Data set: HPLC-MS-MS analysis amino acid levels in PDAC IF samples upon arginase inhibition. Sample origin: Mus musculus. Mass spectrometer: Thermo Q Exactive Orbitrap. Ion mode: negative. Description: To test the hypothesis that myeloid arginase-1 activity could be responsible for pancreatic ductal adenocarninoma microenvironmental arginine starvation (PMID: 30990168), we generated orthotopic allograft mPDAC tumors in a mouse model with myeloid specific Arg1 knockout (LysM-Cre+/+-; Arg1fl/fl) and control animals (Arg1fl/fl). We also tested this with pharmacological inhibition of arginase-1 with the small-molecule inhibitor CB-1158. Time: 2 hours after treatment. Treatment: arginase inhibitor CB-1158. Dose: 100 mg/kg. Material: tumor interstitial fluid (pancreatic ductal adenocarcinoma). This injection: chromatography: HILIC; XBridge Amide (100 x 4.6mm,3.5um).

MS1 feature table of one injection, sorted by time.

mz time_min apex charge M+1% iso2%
214.9967 6.81 4.8e4 - - -
154.8810 6.81 4.2e4 - - -
164.0580 6.81 3.9e4 - - -
229.0871 6.81 3.9e4 - - -
154.0511 6.81 2.1e4 - - -
192.9587 6.84 5.3e5 - - -
164.8398 6.84 4.8e5 - - -
162.8426 6.84 4.3e5 - - -
165.8375 6.84 4.0e5 - - -
163.8405 6.84 3.9e5 - - -
132.8865 6.84 3.6e5 - - -
168.9143 6.84 3.5e5 - - -
281.0544 6.84 2.6e5 - - -
166.8354 6.84 2.3e5 - - -
170.9114 6.84 2.2e5 - - -
155.9112 6.84 1.8e5 - - -
213.0172 6.84 1.4e5 - - -
167.8345 6.84 1.3e5 - - -
152.9367 6.84 1.2e5 - - -
220.9710 6.84 1.2e5 - - -
157.9084 6.84 1.2e5 - - -
244.0229 6.84 1.1e5 - - -
286.9120 6.84 8.9e4 - - -
154.9339 6.84 8.8e4 - - -
283.0518 6.84 8.1e4 - - -
176.9812 6.84 7.5e4 - - -
250.9815 6.84 6.8e4 - - -
168.8324 6.84 6.8e4 - - -
162.0232 6.84 6.7e4 - - -
215.0148 6.84 5.3e4 - - -
180.0337 6.84 4.4e4 - - -
152.0024 6.84 3.6e4 - - -
144.8698 6.86 6.4e5 - - -
146.8669 6.86 5.1e5 - - -
210.9317 6.86 3.8e5 - - -
148.8639 6.86 1.8e5 - - -
209.9342 6.86 9.1e4 - - -
151.0071 6.86 5.4e4 - - -
134.8838 6.86 4.6e4 - - -
330.9192 6.91 8.1e4 - - -
